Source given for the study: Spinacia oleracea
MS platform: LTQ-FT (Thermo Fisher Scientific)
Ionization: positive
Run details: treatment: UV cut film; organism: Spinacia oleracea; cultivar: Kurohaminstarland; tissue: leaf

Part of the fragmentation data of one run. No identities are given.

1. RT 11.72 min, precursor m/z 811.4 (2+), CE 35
strong (>30%): 679.8 680.6 736.5
medium (5-30%): 666.1 722.7 737.4 788.1 1164.4 1165.4 1221.5

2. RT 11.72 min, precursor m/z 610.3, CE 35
strong (>30%): 397.2 448.1
medium (5-30%): 195.1 236.2 365.3 368.2 398.2 436.1 449.3 577.2

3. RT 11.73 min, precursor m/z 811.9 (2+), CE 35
strong (>30%): 680.2 736.7 737.5
medium (5-30%): 666.2 681.0 723.0 788.4 793.6 1165.5 1222.5

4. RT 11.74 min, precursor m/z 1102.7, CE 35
strong (>30%): 648.3 665.2 666.3 1044.3 1084.5
medium (5-30%): 485.3 486.3 608.3 647.2 893.2

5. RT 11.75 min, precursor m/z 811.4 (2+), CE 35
strong (>30%): 680.0 736.6
medium (5-30%): 665.7 666.5 681.0 723.0 737.4 788.1 1164.5 1165.4

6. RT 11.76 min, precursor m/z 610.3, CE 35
strong (>30%): 397.2 448.2
medium (5-30%): 195.1 236.2 365.2 368.1 398.3 436.1 449.2 577.3

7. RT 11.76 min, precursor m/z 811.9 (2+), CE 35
strong (>30%): 680.2 681.0 723.0 736.7 737.5
medium (5-30%): 666.2 667.0 789.0 1165.4 1166.4

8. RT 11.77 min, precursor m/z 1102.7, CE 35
strong (>30%): 665.2 666.3 1044.5 1084.5
medium (5-30%): 485.3 486.2 607.2 647.3 648.3 893.5

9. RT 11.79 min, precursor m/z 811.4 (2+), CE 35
strong (>30%): 679.8 680.5 736.6
medium (5-30%): 666.1 723.0 737.4 788.5 1164.4 1165.5 1221.5

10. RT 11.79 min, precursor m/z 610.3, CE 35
strong (>30%): 397.2 448.2
medium (5-30%): 195.1 236.1 365.2 368.1 398.2 436.1 449.2 577.3

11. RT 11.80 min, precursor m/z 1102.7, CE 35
strong (>30%): 665.2 666.3 1044.2 1084.5
medium (5-30%): 485.4 486.3 607.3 647.1 648.3 893.2

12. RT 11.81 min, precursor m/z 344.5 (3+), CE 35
strong (>30%): 229.1 388.3 402.3
medium (5-30%): 132.2 306.7 320.8 450.9
weak (<5%): 301.0 330.1 393.2

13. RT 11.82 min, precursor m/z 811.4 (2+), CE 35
strong (>30%): 680.1 736.7
medium (5-30%): 666.1 680.9 722.8 737.4 788.2 1164.4 1165.4 1222.5

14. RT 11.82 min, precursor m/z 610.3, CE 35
strong (>30%): 397.3 448.2
medium (5-30%): 195.1 236.1 365.2 368.2 398.3 436.2 449.2 577.2

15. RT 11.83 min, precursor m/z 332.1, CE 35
strong (>30%): 314.1
medium (5-30%): 152.1 170.2

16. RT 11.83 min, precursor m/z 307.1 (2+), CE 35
strong (>30%): 130.1 242.8 269.6 275.6 298.6 355.1 484.1
medium (5-30%): 381.0 409.1 538.0

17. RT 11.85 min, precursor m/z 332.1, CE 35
strong (>30%): 314.2
medium (5-30%): 152.1 170.2
weak (<5%): 108.1

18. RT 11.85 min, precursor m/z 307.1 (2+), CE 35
strong (>30%): 130.2 269.6 275.5 298.5 355.1 484.1
medium (5-30%): 242.6 381.0 409.0 538.1

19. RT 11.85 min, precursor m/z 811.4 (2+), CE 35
strong (>30%): 679.7 680.4 736.3 737.0
medium (5-30%): 666.1 681.0 722.6 788.1 1164.4 1165.4

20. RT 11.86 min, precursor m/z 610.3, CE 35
strong (>30%): 397.2 448.2
medium (5-30%): 195.2 236.2 365.2 368.2 398.2 436.2 449.3 577.2

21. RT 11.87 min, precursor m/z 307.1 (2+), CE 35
strong (>30%): 130.1 275.6 298.5 355.1 484.1
medium (5-30%): 242.7 269.6 381.1 409.1 538.0

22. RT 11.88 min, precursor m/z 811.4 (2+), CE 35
strong (>30%): 680.0 736.5
medium (5-30%): 666.0 680.9 723.0 737.4 788.1 1164.4 1165.5 1221.5

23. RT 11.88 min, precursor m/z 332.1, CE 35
strong (>30%): 314.1
medium (5-30%): 152.2 170.2
weak (<5%): 108.1 136.0

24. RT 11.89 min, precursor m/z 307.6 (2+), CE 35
strong (>30%): 130.1 242.7 269.6 275.7 298.6 355.1 484.1
medium (5-30%): 356.1 409.1 538.1

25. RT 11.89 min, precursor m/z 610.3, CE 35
strong (>30%): 397.2 448.2
medium (5-30%): 195.2 236.2 365.2 368.1 398.3 436.1 449.2 577.3

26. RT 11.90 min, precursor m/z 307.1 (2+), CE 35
strong (>30%): 130.1 242.7 269.6 275.6 298.6 355.1 484.0
medium (5-30%): 381.0 409.1 538.1

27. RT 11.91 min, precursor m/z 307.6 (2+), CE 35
strong (>30%): 130.1 242.7 269.6 275.7 298.7 355.1 484.1
medium (5-30%): 356.1 409.1 538.0

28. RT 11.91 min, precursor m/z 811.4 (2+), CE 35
strong (>30%): 666.1 680.4 736.3 737.0
medium (5-30%): 679.6 722.8 788.2 1164.5 1165.5 1222.5

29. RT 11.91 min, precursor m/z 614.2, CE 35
strong (>30%): 355.1 484.1
medium (5-30%): 356.1 409.1 466.1 485.2 595.1
weak (<5%): 538.1 596.0

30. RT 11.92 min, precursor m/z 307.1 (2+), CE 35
strong (>30%): 130.2 269.6 275.6 298.6 355.1 484.1
medium (5-30%): 242.6 381.0 409.0 538.0

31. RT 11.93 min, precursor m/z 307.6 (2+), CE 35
strong (>30%): 130.2 242.7 269.7 275.7 298.7 355.0 484.1
medium (5-30%): 356.1 409.0 538.0

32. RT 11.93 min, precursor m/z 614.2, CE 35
strong (>30%): 355.1 484.0
medium (5-30%): 356.1 409.1 466.1 485.1 595.1
weak (<5%): 596.2

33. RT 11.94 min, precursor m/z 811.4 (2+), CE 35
strong (>30%): 679.7 680.5 736.5
medium (5-30%): 666.1 722.6 737.5 788.5 1164.4 1165.4 1221.4

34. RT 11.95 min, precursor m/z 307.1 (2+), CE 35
strong (>30%): 130.1 242.6 269.6 275.6 298.5 355.0 484.0
medium (5-30%): 381.0 409.0 538.1

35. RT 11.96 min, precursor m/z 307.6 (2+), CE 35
strong (>30%): 130.1 242.7 269.7 275.6 298.7 355.1 484.1
medium (5-30%): 276.3 409.1 538.1

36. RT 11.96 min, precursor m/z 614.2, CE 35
strong (>30%): 355.1 484.1
medium (5-30%): 356.2 409.1 466.1 485.2 595.1
weak (<5%): 538.1 596.1

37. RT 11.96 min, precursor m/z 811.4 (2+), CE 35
strong (>30%): 680.1 736.7
medium (5-30%): 666.1 680.9 722.6 737.5 788.2 1164.5 1165.5 1222.5

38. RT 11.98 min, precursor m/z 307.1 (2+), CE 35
strong (>30%): 130.1 242.7 269.6 275.6 298.5 355.2 484.1
medium (5-30%): 409.1 538.1
weak (<5%): 381.1

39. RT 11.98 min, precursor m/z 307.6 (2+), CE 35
strong (>30%): 130.1 242.7 269.6 275.7 298.5 355.1 484.0
medium (5-30%): 299.2 356.1 538.1

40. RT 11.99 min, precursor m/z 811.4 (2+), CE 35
strong (>30%): 680.2 736.7
medium (5-30%): 666.2 681.0 723.0 737.5 788.2 1164.5 1165.5 1222.5

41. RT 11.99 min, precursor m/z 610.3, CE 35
strong (>30%): 397.2 448.2
medium (5-30%): 195.1 236.2 365.3 368.2 398.3 436.2 449.2 577.2

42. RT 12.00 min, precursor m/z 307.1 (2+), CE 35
strong (>30%): 130.1 242.6 269.6 275.6 298.6 355.0 484.1
medium (5-30%): 381.0 409.1 538.2

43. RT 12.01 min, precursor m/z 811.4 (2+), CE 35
strong (>30%): 680.4 736.3 736.9
medium (5-30%): 666.5 679.7 722.7 788.2 1164.5 1165.5 1222.5

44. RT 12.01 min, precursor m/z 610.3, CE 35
strong (>30%): 397.2 448.2
medium (5-30%): 195.1 365.1 368.2 398.2 436.2 449.2 577.2 578.2

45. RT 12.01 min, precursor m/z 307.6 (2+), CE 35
strong (>30%): 130.1 242.7 269.6 275.6 298.5 355.1 484.0
medium (5-30%): 299.2 409.1 538.0

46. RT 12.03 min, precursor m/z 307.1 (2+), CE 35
strong (>30%): 130.2 242.7 269.6 275.6 298.6 355.1 484.0
medium (5-30%): 381.0 409.1 538.1

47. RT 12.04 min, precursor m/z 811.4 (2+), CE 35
strong (>30%): 680.1 736.8
medium (5-30%): 666.2 681.0 722.9 788.2 1066.4 1164.4 1165.4 1222.6

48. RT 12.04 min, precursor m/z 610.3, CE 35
strong (>30%): 397.2 448.2
medium (5-30%): 195.1 365.2 368.2 398.2 436.2 449.2 577.2 578.3

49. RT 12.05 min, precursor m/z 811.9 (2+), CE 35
strong (>30%): 680.2 737.0
medium (5-30%): 666.2 681.0 723.0 736.3 788.6 1165.5 1166.5 1222.5

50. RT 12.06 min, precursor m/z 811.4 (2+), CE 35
strong (>30%): 680.1 736.6
medium (5-30%): 666.1 681.0 723.0 737.4 788.2 1164.5 1165.4 1221.5

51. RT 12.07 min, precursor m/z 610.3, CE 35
strong (>30%): 397.2 448.1
medium (5-30%): 195.1 365.3 368.2 398.3 436.1 449.2 577.2 578.3

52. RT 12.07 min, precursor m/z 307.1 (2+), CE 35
strong (>30%): 130.1 269.6 275.6 298.6 355.0 484.2
medium (5-30%): 242.7 381.0 409.1 538.1

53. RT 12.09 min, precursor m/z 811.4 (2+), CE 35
strong (>30%): 680.0 736.6
medium (5-30%): 666.1 680.9 722.6 737.4 788.5 1164.5 1165.4 1221.5

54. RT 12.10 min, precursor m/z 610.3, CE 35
strong (>30%): 397.2 448.2
medium (5-30%): 195.1 236.2 365.3 368.2 398.2 436.1 449.2 577.2

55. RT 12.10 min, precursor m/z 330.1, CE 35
strong (>30%): 136.1
weak (<5%): 202.1

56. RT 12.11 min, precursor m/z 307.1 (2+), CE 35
strong (>30%): 130.1 242.7 269.5 275.6 298.6 355.0 484.0
medium (5-30%): 381.1 409.1 538.1

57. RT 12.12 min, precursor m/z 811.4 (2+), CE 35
strong (>30%): 680.1 736.5
medium (5-30%): 665.8 666.5 681.0 722.6 737.5 788.5 1164.4 1165.5

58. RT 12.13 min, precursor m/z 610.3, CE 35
strong (>30%): 397.2 448.2
medium (5-30%): 195.2 236.2 365.2 398.2 436.2 449.2 577.2 578.3

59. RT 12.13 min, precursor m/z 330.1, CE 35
strong (>30%): 136.1
weak (<5%): 202.2

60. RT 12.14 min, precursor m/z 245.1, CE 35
strong (>30%): 113.1
medium (5-30%): 204.1 221.3
weak (<5%): 227.1
